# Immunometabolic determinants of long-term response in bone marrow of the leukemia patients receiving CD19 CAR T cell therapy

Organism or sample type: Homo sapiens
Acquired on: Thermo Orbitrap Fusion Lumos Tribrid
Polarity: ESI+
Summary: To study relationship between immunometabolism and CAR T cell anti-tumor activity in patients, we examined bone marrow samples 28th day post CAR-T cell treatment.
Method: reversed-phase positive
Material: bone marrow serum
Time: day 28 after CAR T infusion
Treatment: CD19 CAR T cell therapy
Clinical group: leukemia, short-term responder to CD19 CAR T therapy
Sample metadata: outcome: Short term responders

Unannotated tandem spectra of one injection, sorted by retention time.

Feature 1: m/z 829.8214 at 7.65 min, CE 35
129.102   5.2
816.816   3.4
816.938   3.7
817.064   6.1
817.190   5.6
817.314   4.5
827.324   4.6
827.448   3.3
827.692   6.8
829.820   100.0

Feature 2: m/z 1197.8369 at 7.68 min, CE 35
204.086   49.8
248.124   37.0
274.092   84.7
416.214   100.0
1161.328   40.3
1161.456   78.3
1161.703   43.7
1161.834   34.4
1195.715   42.8
1197.839   92.0

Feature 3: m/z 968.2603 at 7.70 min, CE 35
120.080   53.1
136.075   41.4
185.164   56.8
248.123   44.0
416.213   100.0
965.506   46.9
965.632   42.1
965.758   49.3
965.882   43.6
968.256   40.0

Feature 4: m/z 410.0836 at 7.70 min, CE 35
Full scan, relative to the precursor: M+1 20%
232.033   5.7
260.028   48.7
286.026   2.5
287.030   2.3
288.023   100.0
289.026   2.2
306.034   32.1
334.065   5.5
364.039   4.9
410.081   13.8

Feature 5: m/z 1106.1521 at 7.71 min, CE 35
120.080   17.4
136.075   12.3
147.076   14.2
185.164   13.7
216.098   9.2
248.123   15.2
416.213   40.7
1103.291   15.8
1103.434   13.7
1106.147   100.0

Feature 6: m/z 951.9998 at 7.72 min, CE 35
120.080   40.8
136.075   34.1
149.609   23.6
185.164   45.4
213.159   28.7
288.155   100.0
936.997   24.7
949.373   27.4
949.620   27.6
949.750   33.8

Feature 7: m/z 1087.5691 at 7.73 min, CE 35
120.080   18.3
149.600   17.7
149.610   28.5
149.621   26.0
149.631   16.2
274.091   16.0
288.155   35.3
1085.268   15.6
1085.427   14.3
1087.567   100.0

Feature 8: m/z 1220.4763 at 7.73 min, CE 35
178.289   98.4
204.086   32.5
274.091   80.5
416.213   95.5
1183.958   28.0
1184.212   47.2
1184.335   33.8
1184.462   43.4
1184.591   29.0
1220.473   100.0

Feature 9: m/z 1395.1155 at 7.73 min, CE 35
204.086   19.3
274.092   23.5
416.214   41.8
1353.096   30.3
1353.243   43.7
1353.386   33.7
1353.532   21.8
1353.677   23.6
1353.819   20.3
1395.117   100.0

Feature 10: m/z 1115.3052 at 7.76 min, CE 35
129.102   15.2
148.060   18.7
230.113   14.4
462.219   22.5
575.303   17.2
761.404   24.1
874.488   20.3
1096.800   22.1
1096.927   18.6
1115.307   100.0

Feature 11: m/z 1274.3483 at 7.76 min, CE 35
129.102   7.1
141.609   4.2
141.624   4.0
226.119   4.6
230.114   10.6
358.173   6.8
462.221   6.2
575.305   4.3
761.405   4.7
1274.353   100.0

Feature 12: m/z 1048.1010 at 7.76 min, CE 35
120.080   15.5
138.054   13.1
147.076   13.1
204.086   14.8
248.124   17.5
274.092   19.2
416.213   43.0
1045.759   13.2
1046.109   16.7
1048.101   100.0

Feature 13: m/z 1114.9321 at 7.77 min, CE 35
129.102   41.9
148.060   56.8
230.113   45.4
462.219   74.8
575.302   49.2
761.402   68.5
874.485   64.7
1096.922   61.5
1097.048   85.9
1114.928   100.0

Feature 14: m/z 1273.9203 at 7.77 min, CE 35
129.102   23.8
141.577   15.2
141.593   20.4
141.608   18.1
178.292   17.6
230.113   30.2
358.171   21.2
462.219   20.1
1253.195   16.0
1273.915   100.0

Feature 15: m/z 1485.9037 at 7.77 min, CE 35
129.102   59.7
165.173   37.1
165.192   40.1
165.210   40.3
226.119   54.0
230.114   100.0
354.177   38.9
358.172   56.4
462.220   48.6
469.204   36.5

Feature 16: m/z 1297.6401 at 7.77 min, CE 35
129.102   5.1
230.113   9.4
358.171   7.5
1276.633   5.8
1294.921   8.7
1295.067   7.4
1295.212   9.3
1295.358   6.0
1295.640   7.1
1297.641   100.0

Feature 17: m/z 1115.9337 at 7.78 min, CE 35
129.102   71.1
148.060   73.0
230.113   64.2
462.219   100.0
575.302   61.5
761.402   86.2
874.485   91.6
1096.795   61.5
1096.925   93.1
1113.427   67.5

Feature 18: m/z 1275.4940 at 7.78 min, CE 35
129.102   76.3
178.286   84.6
230.113   100.0
358.171   55.9
462.218   58.8
575.302   41.7
761.400   44.5
1272.487   48.7
1272.639   63.8
1275.495   64.9

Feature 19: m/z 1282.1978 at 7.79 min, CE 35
129.102   7.5
178.285   23.8
178.295   9.1
230.113   8.0
1275.617   7.5
1275.758   9.3
1275.908   6.2
1276.045   6.7
1280.189   6.9
1282.192   100.0

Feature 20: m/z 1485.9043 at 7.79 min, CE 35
129.102   60.5
165.210   31.4
178.292   44.8
226.118   41.2
230.113   100.0
354.176   28.5
358.171   56.5
462.219   44.6
469.203   36.9
729.286   26.5

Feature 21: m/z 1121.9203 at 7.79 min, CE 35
129.102   14.3
178.290   67.2
462.219   13.3
761.403   10.9
1090.277   10.9
1103.539   12.4
1103.788   12.2
1110.258   9.7
1120.039   10.8
1121.919   100.0

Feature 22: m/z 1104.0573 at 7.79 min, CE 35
120.080   15.0
138.055   8.6
147.076   12.7
149.604   14.1
149.614   20.6
149.624   14.0
248.123   11.8
416.213   25.5
1101.675   11.4
1104.059   100.0

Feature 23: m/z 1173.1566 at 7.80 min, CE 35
129.102   21.0
148.060   14.6
217.082   38.5
245.077   68.5
376.117   16.3
462.219   22.0
575.303   16.6
761.403   20.7
874.486   17.0
1173.158   100.0

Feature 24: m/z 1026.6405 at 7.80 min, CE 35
129.102   27.9
148.060   30.1
178.290   27.5
217.081   44.5
245.076   100.0
376.116   28.9
462.219   36.8
761.402   36.5
874.486   37.6
1026.638   91.4

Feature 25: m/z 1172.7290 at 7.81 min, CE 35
129.102   17.1
217.082   30.8
245.077   68.1
376.117   14.7
462.220   22.3
761.405   21.5
874.489   18.9
1151.867   16.3
1152.009   15.4
1172.729   100.0

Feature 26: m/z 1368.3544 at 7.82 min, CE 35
129.102   10.2
217.081   8.0
245.076   15.6
462.218   7.7
1274.348   7.1
1303.211   7.6
1303.358   8.1
1303.642   9.3
1303.788   7.2
1368.349   100.0

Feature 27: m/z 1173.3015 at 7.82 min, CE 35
129.102   23.3
178.287   43.6
217.082   42.1
245.077   85.7
462.220   26.7
761.405   26.1
874.489   23.6
1151.863   23.7
1152.153   21.6
1173.306   100.0

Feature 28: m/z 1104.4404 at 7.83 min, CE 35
120.080   10.7
147.076   9.2
178.289   10.7
248.124   12.0
416.214   33.3
1101.810   9.8
1101.937   16.8
1102.063   13.6
1102.188   10.9
1104.440   100.0

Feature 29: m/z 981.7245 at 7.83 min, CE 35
120.080   22.5
136.075   19.1
147.076   19.6
416.214   49.3
979.502   19.5
979.724   26.1
979.834   23.2
979.946   30.2
980.058   24.3
981.724   100.0

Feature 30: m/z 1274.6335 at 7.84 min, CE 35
129.102   7.2
178.289   17.3
230.113   8.8
358.172   5.0
462.218   6.1
575.303   4.3
761.403   5.8
1271.773   7.0
1272.344   4.0
1274.635   100.0

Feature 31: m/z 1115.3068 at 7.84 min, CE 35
148.060   28.7
149.607   35.4
149.617   39.6
149.627   26.2
462.218   26.2
761.403   27.3
975.534   26.1
1096.801   22.3
1113.183   32.8
1115.304   100.0

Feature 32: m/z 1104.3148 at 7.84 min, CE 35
120.080   12.0
136.075   10.0
147.076   11.8
178.288   30.2
248.123   11.7
416.213   36.9
1101.810   16.2
1101.933   10.1
1102.062   16.8
1104.312   100.0

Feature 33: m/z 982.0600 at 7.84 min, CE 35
120.080   52.5
136.075   39.9
147.076   39.6
178.287   64.7
248.123   39.5
416.213   100.0
979.721   61.4
979.833   61.0
979.947   35.7
982.059   87.5

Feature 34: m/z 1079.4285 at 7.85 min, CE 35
120.080   24.0
136.075   22.3
147.076   22.6
248.124   26.7
398.203   15.8
416.214   56.5
1076.929   24.5
1077.172   26.9
1077.300   36.1
1079.425   100.0

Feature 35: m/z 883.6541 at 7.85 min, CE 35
120.080   57.3
136.075   37.5
149.615   39.5
416.213   57.3
879.456   38.5
880.480   35.0
881.747   97.1
881.849   84.3
881.953   100.0
882.051   57.4

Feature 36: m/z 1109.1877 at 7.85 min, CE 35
120.080   15.0
147.076   13.3
248.124   16.1
416.214   43.5
1106.686   14.4
1106.812   18.2
1106.937   14.0
1107.065   13.7
1107.187   16.1
1109.188   100.0

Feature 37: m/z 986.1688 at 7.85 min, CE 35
120.080   35.4
136.075   29.2
248.124   29.0
416.214   76.6
984.058   31.7
984.165   42.0
984.281   55.1
984.393   45.8
984.503   27.6
986.168   100.0

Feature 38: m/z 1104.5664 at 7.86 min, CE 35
120.080   22.2
178.283   42.2
178.293   43.4
248.123   23.2
416.213   58.8
1101.687   26.4
1101.932   30.7
1102.183   31.5
1102.560   22.5
1104.560   100.0

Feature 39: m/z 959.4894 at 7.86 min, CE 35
120.080   47.3
149.611   70.0
149.621   59.4
416.214   84.6
943.748   46.3
944.182   53.8
957.487   52.5
957.597   71.8
957.830   47.2
959.492   100.0

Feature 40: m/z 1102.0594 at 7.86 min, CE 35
120.081   20.7
136.076   16.3
147.076   19.2
248.124   19.7
416.214   54.7
1099.807   19.7
1099.936   18.9
1100.058   21.1
1100.184   17.0
1102.059   100.0

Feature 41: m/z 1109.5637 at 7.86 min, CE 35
120.080   32.5
136.075   25.6
147.076   22.2
248.124   30.4
416.213   75.1
1106.931   35.2
1107.061   38.3
1107.187   42.1
1107.433   19.1
1109.561   100.0

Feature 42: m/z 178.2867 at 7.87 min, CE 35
43.018   54.4
49.929   34.5
55.054   44.3
55.934   100.0
88.021   29.4
91.054   67.2
173.105   36.1

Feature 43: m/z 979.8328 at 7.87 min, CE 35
120.080   39.6
136.075   33.4
147.076   27.7
248.124   30.3
416.214   76.4
977.718   30.2
977.831   31.1
977.943   44.5
978.055   26.5
979.831   100.0

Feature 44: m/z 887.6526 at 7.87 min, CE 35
120.080   63.2
149.612   88.7
149.622   69.8
836.554   60.4
882.970   65.6
883.856   67.5
884.256   87.2
884.417   98.0
885.597   77.6
887.649   100.0

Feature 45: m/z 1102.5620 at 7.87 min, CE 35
120.080   34.3
136.075   32.0
147.076   34.1
248.124   39.4
416.214   100.0
1099.811   36.0
1099.937   36.0
1100.059   38.1
1100.185   43.7
1102.562   97.6

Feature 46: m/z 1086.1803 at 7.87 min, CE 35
120.080   26.3
136.075   22.6
169.097   15.3
178.287   29.6
288.156   60.3
1083.673   15.0
1083.801   25.7
1083.929   33.7
1084.053   15.0
1086.179   100.0

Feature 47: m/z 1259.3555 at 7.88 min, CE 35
120.081   4.5
129.102   4.8
139.943   4.3
139.959   4.4
248.124   8.6
398.203   4.0
416.214   19.5
440.214   5.7
1256.918   4.4
1259.350   100.0

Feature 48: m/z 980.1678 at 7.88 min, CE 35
120.080   58.7
136.075   43.1
178.287   41.5
248.124   40.0
416.214   100.0
977.720   47.1
977.833   71.1
977.942   54.4
978.055   60.7
980.167   79.5

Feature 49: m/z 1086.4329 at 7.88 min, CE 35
120.080   23.4
136.075   19.0
169.097   15.0
288.155   62.4
1083.677   15.6
1083.802   31.8
1083.931   29.0
1084.054   20.8
1084.184   20.8
1086.430   100.0

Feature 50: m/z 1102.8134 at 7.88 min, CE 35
120.080   35.5
136.075   35.3
147.076   36.3
248.124   47.9
416.214   100.0
702.341   27.7
1099.806   32.2
1099.936   26.4
1100.062   28.8
1102.815   29.1

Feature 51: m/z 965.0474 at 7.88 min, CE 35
120.080   53.0
136.075   43.4
178.286   47.5
288.155   100.0
574.284   26.0
963.271   34.8
963.386   22.9
963.492   46.8

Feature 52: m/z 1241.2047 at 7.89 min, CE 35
120.080   5.1
129.102   5.0
136.075   4.0
137.894   3.2
137.910   3.6
169.097   5.3
270.145   3.6
288.155   14.2
440.214   5.4
1241.206   100.0

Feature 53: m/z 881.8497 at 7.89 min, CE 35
120.080   38.1
136.075   34.3
147.076   27.6
416.213   56.1
879.946   58.1
880.048   66.2
880.148   52.4
880.249   43.6
880.348   48.6
881.849   100.0

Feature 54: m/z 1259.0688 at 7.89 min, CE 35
120.080   7.7
129.102   8.2
136.075   7.4
147.076   7.5
178.293   10.1
248.124   15.1
398.203   8.2
416.214   37.7
440.213   12.3
1259.066   100.0

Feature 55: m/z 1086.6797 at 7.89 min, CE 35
120.080   45.3
136.075   34.2
169.097   23.1
288.155   100.0
440.214   20.7
1083.799   24.0
1083.931   23.6
1084.053   26.4
1084.180   40.5
1086.683   61.5

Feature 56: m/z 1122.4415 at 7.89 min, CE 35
120.080   14.0
136.075   13.9
147.076   12.8
178.282   13.9
178.292   44.7
248.124   17.3
416.214   42.6
1120.064   12.3
1120.443   13.4
1122.441   100.0

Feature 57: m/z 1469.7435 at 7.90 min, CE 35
129.102   10.0
163.248   6.6
163.266   7.8
163.285   6.2
248.124   11.7
270.145   6.9
416.214   31.1
417.217   7.7
440.214   10.1
1469.749   100.0

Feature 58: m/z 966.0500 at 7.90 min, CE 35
120.080   49.4
136.075   33.3
178.289   86.9
288.155   100.0
963.385   41.7
963.489   77.4
963.603   25.2
963.714   50.4
963.825   47.7
966.049   25.6

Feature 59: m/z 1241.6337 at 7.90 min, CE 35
120.080   7.2
129.102   8.3
136.075   6.3
137.910   6.1
169.097   8.7
178.289   20.2
270.144   6.4
288.155   24.0
440.213   9.1
1241.631   100.0

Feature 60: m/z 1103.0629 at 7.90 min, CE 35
120.080   19.6
136.075   12.8
147.076   12.2
178.286   100.0
178.296   13.4
248.123   15.2
416.212   34.5
417.217   11.3
1098.062   14.4
1100.181   13.8

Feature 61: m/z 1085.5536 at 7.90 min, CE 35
120.080   37.9
136.075   28.3
178.285   100.0
178.295   23.6
288.155   80.2
440.214   19.7
574.283   21.5
1071.548   24.1
1081.803   20.3
1084.050   26.8

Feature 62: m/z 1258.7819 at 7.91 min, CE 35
120.080   29.8
129.102   21.3
136.075   19.6
178.287   100.0
248.123   41.3
270.144   21.1
416.213   96.4
417.216   22.1
440.213   28.0
1253.640   21.0

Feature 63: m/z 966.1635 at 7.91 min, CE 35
120.080   54.5
136.075   44.2
178.285   70.2
288.155   100.0
961.483   25.9
963.489   84.4
963.602   71.8
963.712   51.8
963.822   63.0
963.934   37.7

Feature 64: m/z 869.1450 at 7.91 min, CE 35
120.080   55.5
136.075   49.0
178.292   100.0
288.155   53.9
864.014   57.6
864.434   35.1
867.239   64.6
867.342   50.7
867.619   39.1
869.138   65.3

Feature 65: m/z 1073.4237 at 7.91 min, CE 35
120.081   22.0
136.075   20.0
178.286   23.3
187.108   95.9
440.215   11.9
1050.161   11.3
1050.287   17.7
1071.180   11.8
1071.300   12.8
1073.426   100.0

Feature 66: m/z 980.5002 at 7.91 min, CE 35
120.080   50.1
136.075   44.8
147.076   34.4
178.292   82.6
248.124   45.2
416.213   100.0
977.832   66.1
977.940   79.6
978.053   72.5
978.272   33.4

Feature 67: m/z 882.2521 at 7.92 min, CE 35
120.080   53.0
136.075   34.8
149.609   31.8
416.214   58.1
879.944   42.3
880.049   40.3
880.148   39.4
880.248   42.1
880.449   41.7
882.250   100.0

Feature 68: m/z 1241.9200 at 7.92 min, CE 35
120.080   12.0
129.102   11.2
136.075   11.2
137.926   8.6
169.097   12.2
178.286   34.3
270.144   9.3
288.155   28.2
440.213   11.9
1241.917   100.0

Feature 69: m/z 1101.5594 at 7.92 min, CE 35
136.075   31.1
171.471   29.3
178.284   100.0
178.294   63.3
187.288   28.7
207.189   29.1
249.877   31.4
472.583   28.4
480.201   28.8
653.287   32.5

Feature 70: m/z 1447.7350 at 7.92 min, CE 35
120.080   8.5
129.102   13.4
136.075   7.2
141.102   7.3
169.097   10.1
178.289   22.2
270.144   7.9
288.155   22.6
440.213   16.7
1447.733   100.0

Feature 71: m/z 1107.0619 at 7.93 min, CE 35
136.075   22.0
149.598   39.8
149.608   64.7
149.618   74.3
149.628   40.8
149.637   20.7
178.287   20.8
416.214   38.8
1104.182   21.8
1107.059   100.0

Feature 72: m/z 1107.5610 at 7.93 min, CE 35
120.080   21.8
136.075   15.9
147.076   14.2
248.124   14.6
416.213   41.0
1102.684   12.3
1105.060   15.3
1105.180   16.3
1105.305   23.5
1107.560   100.0

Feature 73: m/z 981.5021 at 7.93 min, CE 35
84.044   76.9
84.080   67.3
86.096   43.5
90.006   34.4
120.080   100.0
129.102   92.9
131.962   31.3
136.075   41.2
217.848   36.0
606.756   38.2

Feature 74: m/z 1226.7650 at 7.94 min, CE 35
120.080   8.1
129.102   6.2
136.075   5.4
136.306   3.8
178.290   17.3
187.107   19.9
440.213   5.7
1200.180   3.8
1224.486   4.4
1226.766   100.0

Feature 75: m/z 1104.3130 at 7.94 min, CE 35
84.081   100.0
120.080   48.2
129.102   71.6
175.102   52.7
182.010   46.3
214.978   43.7
340.306   43.3
982.949   56.8
1042.756   63.1
1100.651   57.2

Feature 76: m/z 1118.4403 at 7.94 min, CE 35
120.080   20.9
136.075   15.1
248.123   15.4
416.213   40.0
1094.021   14.4
1114.829   14.4
1115.927   16.3
1116.191   17.7
1116.683   22.6
1118.439   100.0

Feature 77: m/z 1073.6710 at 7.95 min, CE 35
120.080   39.2
136.075   35.9
178.288   27.0
187.107   87.1
1028.408   21.3
1055.675   23.9
1071.415   26.0
1071.548   32.2
1071.796   16.8
1073.671   100.0

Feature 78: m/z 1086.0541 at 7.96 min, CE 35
120.080   23.7
136.075   18.6
178.284   47.4
178.294   33.2
288.155   64.4
1082.056   18.8
1083.546   20.3
1083.799   24.7
1084.177   19.5
1086.055   100.0

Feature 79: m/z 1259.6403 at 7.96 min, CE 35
120.080   5.1
129.102   5.8
147.076   4.0
178.288   15.6
248.124   9.9
270.144   4.3
416.214   21.7
417.216   5.0
440.213   6.2
1259.638   100.0

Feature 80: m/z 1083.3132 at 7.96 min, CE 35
120.080   40.0
136.075   34.2
147.076   37.4
248.124   38.1
416.214   97.9
1080.685   43.5
1080.813   52.6
1080.937   37.8
1081.061   30.3
1083.314   100.0

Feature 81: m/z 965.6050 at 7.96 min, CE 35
120.080   48.1
178.284   100.0
178.294   67.6
288.155   87.2
961.516   44.2
963.378   46.0
963.487   48.7
963.614   49.1
963.712   58.0
965.597   66.4

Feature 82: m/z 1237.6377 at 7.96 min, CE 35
120.080   4.2
129.102   4.7
136.075   4.2
147.076   3.8
248.124   7.4
270.144   3.7
398.203   3.9
416.214   17.0
440.214   5.1
1237.642   100.0

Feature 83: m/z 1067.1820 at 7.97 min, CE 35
120.080   33.8
136.075   27.0
178.290   29.4
288.155   83.3
1052.174   21.7
1064.551   28.4
1064.680   38.7
1064.805   21.4
1064.933   34.9
1067.181   100.0

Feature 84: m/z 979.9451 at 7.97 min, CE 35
120.080   31.2
136.075   18.7
178.292   30.2
248.124   19.0
416.213   51.3
702.340   18.1
977.831   21.0
977.946   21.5
978.164   22.1
979.943   100.0

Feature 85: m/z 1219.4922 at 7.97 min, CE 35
120.080   6.1
129.102   5.3
135.481   4.1
136.075   6.0
169.097   6.2
178.288   4.8
270.145   4.2
288.155   16.0
440.214   5.9
1219.492   100.0

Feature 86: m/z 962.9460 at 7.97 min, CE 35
120.080   44.9
147.076   37.0
178.290   73.9
248.123   39.8
416.213   99.6
960.718   52.2
960.830   68.7
961.060   40.8
961.167   52.4
962.943   100.0

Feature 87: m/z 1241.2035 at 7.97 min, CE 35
120.080   6.6
129.102   6.2
136.075   6.6
149.605   5.4
149.615   6.6
169.097   7.6
288.155   19.4
1238.768   5.5
1238.922   6.0
1241.200   100.0

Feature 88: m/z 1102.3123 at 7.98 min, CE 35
120.080   24.2
136.075   21.2
147.076   21.8
248.124   22.1
416.213   75.4
440.213   13.9
1099.805   28.9
1099.937   21.1
1100.182   34.1
1102.310   100.0

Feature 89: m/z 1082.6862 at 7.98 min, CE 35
120.080   42.7
136.075   50.2
147.076   29.9
248.124   46.4
416.213   100.0
702.340   26.8
1080.556   34.4
1080.683   27.1
1080.810   41.4
1082.682   74.2

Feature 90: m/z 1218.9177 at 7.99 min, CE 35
120.080   12.8
129.102   12.0
136.075   9.8
169.097   14.1
178.285   35.2
270.144   9.8
288.155   34.6
440.213   11.4
1212.909   9.7
1218.915   100.0

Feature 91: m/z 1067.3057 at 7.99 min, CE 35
120.080   45.2
136.075   34.0
178.288   100.0
288.155   90.6
1064.427   32.6
1064.557   41.5
1064.677   35.3
1064.803   50.7
1065.164   36.1
1067.304   38.8

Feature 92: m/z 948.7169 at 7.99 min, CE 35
120.080   62.4
136.075   45.7
149.605   45.2
149.616   62.4
288.155   92.5
912.106   43.9
946.381   57.2
946.490   85.3
946.598   100.0
946.821   52.1

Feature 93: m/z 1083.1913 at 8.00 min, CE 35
120.080   36.7
136.075   25.5
147.076   29.6
178.291   92.0
248.123   28.3
416.213   63.4
1080.680   30.9
1080.809   39.6
1080.938   34.4
1083.188   100.0

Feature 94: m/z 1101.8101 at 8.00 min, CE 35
120.080   37.3
136.075   25.9
147.076   29.6
178.286   32.8
248.123   42.5
416.213   90.4
1099.810   25.2
1099.931   43.5
1100.061   44.4
1101.805   100.0

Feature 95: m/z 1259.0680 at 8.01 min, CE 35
120.080   11.6
129.102   11.3
149.603   10.6
149.613   15.5
149.623   11.0
248.123   18.1
398.202   10.5
416.213   34.9
1249.228   10.1
1259.064   100.0

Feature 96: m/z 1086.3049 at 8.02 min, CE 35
120.080   27.5
288.155   51.5
880.772   18.1
1053.537   16.9
1058.915   20.7
1083.411   26.0
1083.548   15.1
1084.033   24.1
1084.180   30.9
1086.301   100.0

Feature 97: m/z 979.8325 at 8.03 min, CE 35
120.080   39.1
136.075   32.0
147.076   26.2
248.124   27.5
416.213   67.6
977.495   25.0
977.712   30.2
977.940   34.7
978.050   31.0
979.828   100.0

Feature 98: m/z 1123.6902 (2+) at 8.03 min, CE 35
120.080   100.0
129.102   85.6
136.075   71.4
138.054   89.5
1075.289   61.3
1114.515   56.3
1141.176   66.4
1163.623   76.1
1215.576   57.7
1318.373   57.9

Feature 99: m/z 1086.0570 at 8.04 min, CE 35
120.080   70.7
136.075   67.2
149.605   31.8
149.615   44.8
248.124   30.0
288.155   78.0
416.213   55.5
1083.668   30.6
1084.183   35.6
1086.047   100.0

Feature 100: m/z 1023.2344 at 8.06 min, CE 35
120.080   54.4
130.050   18.7
136.075   38.3
147.076   40.3
248.124   44.7
398.203   20.7
416.214   100.0
417.217   21.4
684.330   16.6
702.341   38.8

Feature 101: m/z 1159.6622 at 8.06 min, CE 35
120.080   19.8
136.075   17.6
147.076   28.0
178.283   20.9
178.293   26.5
248.124   35.2
416.214   100.0
702.342   27.0
1156.461   19.0
1159.660   51.9

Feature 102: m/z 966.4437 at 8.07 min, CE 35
120.080   57.4
136.075   44.1
147.076   39.2
178.288   93.4
248.123   36.6
398.203   23.2
416.213   100.0
702.340   41.4
962.546   26.6
964.014   24.2

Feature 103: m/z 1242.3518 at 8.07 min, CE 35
120.080   15.1
136.075   13.0
147.076   21.0
178.288   36.0
248.124   35.7
398.203   17.8
416.214   100.0
417.216   17.2
702.341   26.6
1238.141   14.2

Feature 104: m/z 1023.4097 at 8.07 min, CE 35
120.080   45.5
136.075   28.3
147.076   43.8
178.287   73.2
248.124   42.6
398.203   26.2
416.213   100.0
702.341   45.5
1018.983   21.1
1023.420   63.2

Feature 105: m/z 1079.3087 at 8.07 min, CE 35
120.080   77.4
136.075   54.4
147.076   35.2
178.284   87.9
178.294   62.0
248.123   34.8
288.155   86.9
416.213   100.0
702.339   36.7
1072.051   45.1

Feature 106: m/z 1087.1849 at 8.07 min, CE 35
120.080   37.4
136.075   29.2
147.076   28.8
178.290   71.6
248.123   35.2
398.203   20.8
416.213   100.0
417.216   19.4
702.340   40.6
1083.416   17.8

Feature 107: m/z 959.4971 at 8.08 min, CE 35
120.080   81.0
136.075   61.5
178.290   100.0
248.124   22.1
288.155   52.5
416.214   59.2
574.282   24.2
702.340   24.4
956.764   26.8
957.545   66.1

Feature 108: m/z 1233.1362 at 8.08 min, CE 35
120.080   39.8
136.075   22.2
169.097   31.1
178.284   58.3
178.294   38.6
248.123   31.8
270.144   23.2
288.155   100.0
416.213   95.4
1226.668   25.7

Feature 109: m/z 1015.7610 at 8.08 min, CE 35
120.080   86.6
136.075   96.0
149.596   37.0
149.606   50.8
149.616   66.5
149.626   44.3
248.124   36.3
270.144   36.8
288.155   76.7
416.213   100.0

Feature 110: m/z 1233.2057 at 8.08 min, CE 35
120.080   28.3
136.075   27.9
178.284   54.1
178.294   32.2
248.124   29.9
270.144   28.4
288.155   84.5
416.214   100.0
702.341   28.3
1228.412   42.5

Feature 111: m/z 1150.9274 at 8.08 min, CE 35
120.080   33.3
136.075   22.9
178.290   100.0
248.123   22.7
288.155   59.5
416.213   73.9
1144.315   27.7
1145.899   22.3
1147.789   27.6
1148.585   25.8

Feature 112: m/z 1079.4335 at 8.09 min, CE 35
120.080   43.8
136.075   38.5
147.076   21.4
178.288   100.0
248.123   23.4
288.155   60.6
416.213   59.3
574.282   17.3
1031.691   16.8
1077.125   19.3

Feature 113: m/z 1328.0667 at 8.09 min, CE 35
147.552   22.8
178.285   72.9
178.294   31.1
288.155   69.9
416.213   84.8
1321.461   35.0
1323.472   25.8
1324.589   22.1
1325.061   25.6
1328.073   100.0

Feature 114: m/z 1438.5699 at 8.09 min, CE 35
149.616   28.2
159.821   24.0
159.830   29.7
159.839   31.8
159.849   32.9
159.858   27.6
169.097   24.3
248.124   26.5
288.155   76.5
416.213   100.0

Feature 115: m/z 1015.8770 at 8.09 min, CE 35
120.080   47.6
136.075   36.8
147.076   20.0
178.287   100.0
248.123   20.8
270.144   22.6
288.155   45.3
416.213   58.6
1009.162   17.1
1012.929   23.6

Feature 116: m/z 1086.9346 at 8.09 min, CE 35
120.080   51.3
136.075   37.0
147.076   36.2
248.123   48.0
398.203   27.7
416.213   100.0
417.217   21.0
702.340   39.0
1084.308   19.3
1084.448   17.1

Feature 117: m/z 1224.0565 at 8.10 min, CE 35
120.080   49.3
129.102   22.0
136.075   33.1
141.102   26.0
169.097   28.7
178.286   47.0
270.144   17.7
288.155   100.0
1215.682   12.9
1219.064   13.5

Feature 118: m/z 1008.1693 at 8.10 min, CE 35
120.080   62.0
136.075   48.1
149.605   28.2
149.616   40.5
270.144   24.8
288.155   100.0
556.271   25.6
574.282   37.1
1000.925   25.6
1006.572   32.6
